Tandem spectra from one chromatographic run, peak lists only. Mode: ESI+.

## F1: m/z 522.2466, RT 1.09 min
Strong (> 30 %)	505.225 / 522.248
Medium (10–30 %)	105.070 / 184.072 / 265.103 / 393.093 / 449.148
Weak (≤ 10 %)	59.063 / 88.113 / 97.100 / 119.047 / 119.087 / 129.052 / 185.077 / 245.082 / 373.226 / 385.145 / 385.172 / 399.147 / 449.178 / 451.381 / 468.333 / 469.380 / 479.198 / 486.370 / 487.335 / 487.355 / 487.391 / 504.324 / 504.408 / 505.270 / 505.306 / 505.324 / 505.342 / 505.366 / 516.360

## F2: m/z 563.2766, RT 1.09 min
Strong (> 30 %)	563.276
Weak (≤ 10 %)	59.063 / 459.172 / 483.412 / 503.299 / 503.318 / 521.313 / 525.287 / 527.313 / 527.431 / 545.431 / 561.483

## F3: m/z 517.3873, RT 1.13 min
Strong (> 30 %)	499.375 / 517.382
Medium (10–30 %)	458.242 / 481.357
Weak (≤ 10 %)	103.088 / 119.084 / 133.085 / 135.116 / 189.172 / 219.117 / 237.183 / 239.083 / 277.212 / 307.247 / 321.224 / 365.241 / 393.277 / 401.346 / 403.283 / 416.204 / 417.318 / 435.159 / 445.332 / 449.150 / 453.387 / 457.256 / 458.224 / 463.366 / 463.395 / 464.304 / 482.278 / 500.278 / 500.310 / 500.388 / 500.409 / 515.758

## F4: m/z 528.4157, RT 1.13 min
Strong (> 30 %)	493.393 / 511.398 / 528.412
Medium (10–30 %)	475.384
Weak (≤ 10 %)	59.060 / 88.114 / 89.061 / 133.087 / 135.079 / 135.118 / 177.110 / 251.205 / 265.173 / 273.243 / 277.221 / 279.235 / 315.246 / 315.265 / 319.250 / 319.300 / 333.236 / 335.299 / 349.313 / 351.246 / 351.268 / 371.230 / 387.276 / 405.367 / 415.365 / 429.370 / 429.384 / 433.362 / 439.357 / 447.388 / 457.369 / 467.360

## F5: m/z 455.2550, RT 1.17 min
Strong (> 30 %)	59.063 / 455.253
Weak (≤ 10 %)	119.087 / 151.110 / 281.251 / 291.258 / 319.266 / 337.214 / 337.276 / 377.339 / 391.348 / 391.361 / 395.162 / 395.349 / 401.344 / 402.305 / 402.349 / 414.259 / 419.355 / 437.238 / 437.355 / 438.320

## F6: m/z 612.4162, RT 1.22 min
Strong (> 30 %)	595.166 / 612.419
Medium (10–30 %)	223.056 / 279.115 / 335.177 / 483.052 / 539.097 / 577.423 / 577.481 / 603.907
Weak (≤ 10 %)	59.064 / 133.089 / 170.129 / 177.110 / 230.252 / 261.006 / 271.196 / 271.222 / 279.231 / 281.122 / 291.228 / 317.248 / 335.195 / 356.223 / 389.344 / 407.002 / 511.309 / 531.458 / 539.126 / 552.203 / 552.301 / 559.458 / 565.137 / 594.505 / 595.394 / 595.535

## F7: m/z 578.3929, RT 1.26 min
Strong (> 30 %)	520.342
Medium (10–30 %)	184.074 / 578.394
Weak (≤ 10 %)	104.108 / 451.168 / 502.328

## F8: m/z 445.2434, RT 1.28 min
Strong (> 30 %)	445.241
Medium (10–30 %)	59.062
Weak (≤ 10 %)	121.106 / 133.083 / 133.100 / 185.115 / 187.110 / 189.152 / 246.230 / 316.184 / 346.012 / 358.179 / 364.337 / 391.295 / 392.324 / 399.316 / 409.310 / 409.331 / 410.353 / 427.316 / 427.357 / 428.214 / 428.235 / 428.310 / 428.361

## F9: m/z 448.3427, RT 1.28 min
Strong (> 30 %)	431.172 / 448.343
Medium (10–30 %)	375.119
Weak (≤ 10 %)	85.027 / 159.073 / 175.144 / 215.151 / 223.050 / 223.061 / 241.065 / 243.012 / 271.203 / 279.116 / 319.050 / 335.183 / 388.329 / 392.108 / 412.319 / 413.286 / 413.309 / 430.315 / 430.352

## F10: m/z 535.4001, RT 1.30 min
Strong (> 30 %)	535.400
Medium (10–30 %)	339.251
Weak (≤ 10 %)	221.157 / 223.157 / 255.180 / 256.969 / 328.975 / 345.275 / 359.274 / 363.303 / 371.143 / 384.291 / 401.304 / 404.283 / 418.310 / 433.120 / 454.381 / 463.358 / 464.360 / 482.379 / 499.400 / 500.386 / 517.388 / 518.398

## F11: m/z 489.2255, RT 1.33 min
Strong (> 30 %)	489.229
Medium (10–30 %)	59.062 / 416.215
Weak (≤ 10 %)	105.066 / 119.085 / 135.079 / 136.079 / 209.132 / 223.168 / 249.106 / 249.197 / 282.144 / 303.232 / 369.173 / 387.340 / 409.387 / 415.217 / 418.381 / 436.338 / 445.375 / 453.388 / 454.337 / 471.337 / 471.358 / 471.367 / 472.260 / 472.272 / 472.285 / 472.317

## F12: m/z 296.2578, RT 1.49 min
Strong (> 30 %)	149.023
Medium (10–30 %)	205.087 / 279.159
Weak (≤ 10 %)	121.028 / 296.260

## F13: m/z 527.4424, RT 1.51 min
Strong (> 30 %)	527.440
Medium (10–30 %)	59.063
Weak (≤ 10 %)	386.277 / 424.270 / 468.280 / 469.332 / 474.357 / 486.299 / 497.784 / 510.379 / 525.770

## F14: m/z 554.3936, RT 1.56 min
Strong (> 30 %)	496.342
Medium (10–30 %)	184.073 / 554.396
Weak (≤ 10 %)	104.107 / 478.332 / 519.404

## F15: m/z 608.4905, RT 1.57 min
Strong (> 30 %)	555.441 / 573.456 / 591.466 / 608.485
Medium (10–30 %)	277.219 / 279.231
Weak (≤ 10 %)	119.084 / 133.099 / 194.129 / 295.224 / 295.235 / 313.134 / 313.152 / 343.268 / 387.339 / 389.342 / 401.345 / 429.340 / 433.327 / 433.344 / 435.350 / 459.351 / 463.341 / 473.380 / 475.382 / 481.354 / 509.436 / 518.321 / 527.455 / 534.289 / 537.433 / 545.462 / 549.241 / 590.449 / 591.228 / 591.371

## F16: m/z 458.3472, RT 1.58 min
Strong (> 30 %)	315.181 / 441.323 / 458.347
Weak (≤ 10 %)	71.085 / 85.102 / 89.063 / 121.064 / 133.084 / 143.107 / 147.120 / 161.129 / 163.149 / 165.089 / 177.113 / 181.155 / 209.121 / 217.187 / 235.204 / 245.222 / 247.201 / 263.244 / 281.257 / 291.234 / 298.278 / 361.329 / 377.336 / 377.353 / 400.362 / 405.339 / 405.376 / 423.309 / 423.352 / 439.919 / 441.220 / 441.263 / 441.407

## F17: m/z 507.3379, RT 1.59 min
Strong (> 30 %)	507.339
Medium (10–30 %)	496.346
Weak (≤ 10 %)	104.104 / 184.070 / 293.222 / 313.269 / 321.245 / 447.293 / 451.175 / 459.252 / 462.266 / 462.288 / 463.340 / 471.404 / 478.328 / 478.351 / 489.362 / 489.432 / 490.230 / 490.351 / 490.377 / 496.310 / 505.722

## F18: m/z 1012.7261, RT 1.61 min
Strong (> 30 %)	518.321 / 1012.720
Medium (10–30 %)	519.328 / 544.339
Weak (≤ 10 %)	459.249 / 459.273 / 460.265 / 485.274 / 496.334 / 502.361 / 520.325 / 534.296 / 536.295 / 543.331 / 952.556

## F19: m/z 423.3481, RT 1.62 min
Strong (> 30 %)	289.148 / 311.003 / 363.180 / 367.061 / 387.339 / 405.331
Medium (10–30 %)	145.033 / 175.014 / 271.133 / 346.019 / 387.308 / 387.323 / 405.354
Weak (≤ 10 %)	59.060 / 59.067 / 257.188

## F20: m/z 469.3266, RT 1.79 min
Strong (> 30 %)	469.331
Medium (10–30 %)	415.356 / 433.369 / 452.371
Weak (≤ 10 %)	57.072 / 59.061 / 89.060 / 119.085 / 133.085 / 134.089 / 177.109 / 177.120 / 178.119 / 195.121 / 245.151 / 245.232 / 246.159 / 258.242 / 283.176 / 284.176 / 291.243 / 299.277 / 327.264 / 367.361 / 397.341 / 405.371 / 406.384 / 415.324 / 415.392 / 416.360 / 434.367 / 451.373

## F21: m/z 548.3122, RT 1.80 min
Strong (> 30 %)	548.312
Medium (10–30 %)	489.240
Weak (≤ 10 %)	86.098 / 119.090 / 162.956 / 184.075 / 323.278 / 324.280 / 327.297 / 407.328 / 488.332 / 507.305 / 513.348 / 530.385 / 530.438 / 531.206 / 531.278 / 531.371 / 531.413

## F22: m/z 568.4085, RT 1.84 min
Strong (> 30 %)	510.356
Medium (10–30 %)	184.073 / 568.408
Weak (≤ 10 %)	104.107 / 492.347 / 508.283 / 515.447 / 532.457 / 533.447 / 550.448

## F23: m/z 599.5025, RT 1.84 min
Strong (> 30 %)	319.195 / 599.497
Weak (≤ 10 %)	59.062 / 219.177 / 364.188 / 470.244 / 526.307 / 581.365 / 581.501 / 582.491

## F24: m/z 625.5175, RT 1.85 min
Strong (> 30 %)	625.516
Medium (10–30 %)	608.459
Weak (≤ 10 %)	59.063 / 104.103 / 184.076 / 291.165 / 301.146 / 310.216 / 323.196 / 325.211 / 345.014 / 345.204 / 437.204 / 460.363 / 471.339 / 487.155 / 487.334 / 495.279 / 505.327 / 521.290 / 565.236 / 565.266 / 565.346 / 565.385 / 565.418 / 567.481 / 572.438 / 572.466 / 584.263 / 589.438 / 590.454 / 607.362 / 607.423 / 607.502 / 608.326 / 608.382

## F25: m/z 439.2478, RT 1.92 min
Strong (> 30 %)	319.195 / 439.246
Medium (10–30 %)	379.221
Weak (≤ 10 %)	107.088 / 133.064 / 135.080 / 159.117 / 161.133 / 207.104 / 263.124 / 263.139 / 305.181 / 320.200 / 337.203 / 376.331 / 394.383 / 404.320 / 422.334 / 422.361

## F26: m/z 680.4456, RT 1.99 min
Strong (> 30 %)	680.455
Medium (10–30 %)	540.318 / 663.451
Weak (≤ 10 %)	104.107 / 140.070 / 184.062 / 184.072 / 495.270 / 511.374 / 532.351 / 540.296 / 540.341 / 548.310 / 551.338 / 607.403 / 620.312 / 620.366 / 621.390 / 622.398 / 622.419 / 645.485 / 663.401 / 663.429 / 663.472

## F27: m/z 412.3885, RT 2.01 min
Strong (> 30 %)	59.062 / 412.389
Medium (10–30 %)	377.317 / 395.350
Weak (≤ 10 %)	60.068 / 69.074 / 88.113 / 89.061 / 95.084 / 100.113 / 133.067 / 133.092 / 134.063 / 151.145 / 249.182 / 341.292 / 359.289 / 363.294 / 376.332 / 377.293 / 377.356 / 394.329 / 395.181 / 395.316

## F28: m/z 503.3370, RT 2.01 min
Strong (> 30 %)	503.337
Medium (10–30 %)	447.195
Weak (≤ 10 %)	83.051 / 171.116 / 175.020 / 227.048 / 257.068 / 283.107 / 313.121 / 369.183 / 415.214 / 444.269 / 467.399 / 485.397 / 486.301

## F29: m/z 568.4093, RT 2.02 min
Strong (> 30 %)	510.358
Medium (10–30 %)	184.073 / 568.412
Weak (≤ 10 %)	104.107 / 492.346

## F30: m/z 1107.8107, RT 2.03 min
Strong (> 30 %)	532.337 / 533.344 / 1107.805
Weak (≤ 10 %)	104.104 / 473.258 / 474.274 / 510.364 / 511.351 / 511.374 / 516.370 / 532.392 / 534.354 / 534.381 / 548.313 / 576.339 / 577.329 / 577.355 / 617.459 / 618.479 / 619.487 / 828.532

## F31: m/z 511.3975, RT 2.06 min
Strong (> 30 %)	184.073 / 493.349
Medium (10–30 %)	104.107 / 185.076 / 455.137
Weak (≤ 10 %)	86.097 / 105.109 / 125.001 / 258.111 / 328.292 / 434.278 / 509.741

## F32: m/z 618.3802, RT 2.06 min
Strong (> 30 %)	618.381
Medium (10–30 %)	88.113
Weak (≤ 10 %)	119.086 / 531.275 / 616.422

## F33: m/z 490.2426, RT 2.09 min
Strong (> 30 %)	321.031 / 377.093 / 378.096 / 434.160
Medium (10–30 %)	147.021 / 322.036 / 433.157
Weak (≤ 10 %)	129.012 / 147.114 / 148.026 / 165.030 / 175.016 / 176.014 / 223.171 / 224.062 / 242.070 / 249.183 / 437.353 / 455.318 / 455.339 / 473.371

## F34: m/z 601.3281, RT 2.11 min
Strong (> 30 %)	601.330
Medium (10–30 %)	71.061
Weak (≤ 10 %)	415.238 / 566.457 / 583.358 / 583.469

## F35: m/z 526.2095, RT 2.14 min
Strong (> 30 %)	509.188
Medium (10–30 %)	327.202 / 453.128 / 509.408 / 526.214
Weak (≤ 10 %)	89.060 / 133.085 / 177.113 / 184.073 / 185.075 / 186.077 / 215.147 / 221.143 / 223.052 / 271.208 / 279.110 / 315.294 / 321.035 / 335.179 / 397.059

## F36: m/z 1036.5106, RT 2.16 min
Strong (> 30 %)	531.276 / 548.303 / 1036.516
Weak (≤ 10 %)	119.084 / 263.125 / 307.120 / 397.202 / 411.181 / 489.223 / 547.275

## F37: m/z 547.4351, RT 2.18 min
Strong (> 30 %)	59.063 / 547.434
Medium (10–30 %)	433.328 / 487.304 / 488.285 / 529.430 / 531.278
Weak (≤ 10 %)	146.984 / 342.307 / 397.194 / 415.332 / 443.314 / 511.416 / 545.537

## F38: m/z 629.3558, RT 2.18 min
Strong (> 30 %)	415.256 / 416.258 / 612.489 / 629.364
Medium (10–30 %)	89.061 / 99.092 / 133.089 / 177.111 / 295.229 / 296.231 / 509.280 / 588.398
Weak (≤ 10 %)	58.068 / 59.064 / 134.089 / 219.180 / 221.134 / 277.217 / 278.231 / 301.141 / 327.212 / 351.092 / 351.238 / 372.232 / 509.305 / 511.303 / 547.379 / 558.464 / 569.289 / 569.353 / 569.397 / 576.478 / 594.482 / 594.501 / 612.454 / 627.513

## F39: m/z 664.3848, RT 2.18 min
Strong (> 30 %)	647.363 / 664.389
Medium (10–30 %)	517.227 / 535.238
Weak (≤ 10 %)	105.070 / 119.050 / 129.056 / 132.136 / 133.096 / 133.146 / 184.072 / 219.163 / 219.178 / 253.121 / 259.166 / 265.107 / 283.116 / 295.122 / 399.168 / 407.257 / 471.230 / 471.254 / 525.258 / 527.298 / 527.323 / 531.292 / 563.441 / 573.274 / 591.301 / 604.394 / 604.414 / 629.472 / 646.516 / 647.262 / 647.497

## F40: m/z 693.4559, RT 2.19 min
Strong (> 30 %)	633.439 / 693.460
Medium (10–30 %)	573.422
Weak (≤ 10 %)	163.126 / 377.127 / 377.202 / 415.274 / 553.271 / 573.332 / 573.347 / 591.424 / 615.437 / 633.358 / 635.475 / 649.476 / 651.433 / 657.403 / 657.460 / 676.467 / 676.523

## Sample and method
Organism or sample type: Homo sapiens
Method: reversed-phase LC-MS positive mode QTOF
Material: plasma
Neuropathy: absent
Clinical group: diabetic
Study: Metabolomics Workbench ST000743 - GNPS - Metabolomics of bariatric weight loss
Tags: Metabolomics Workbench, ST000743, MS analysis
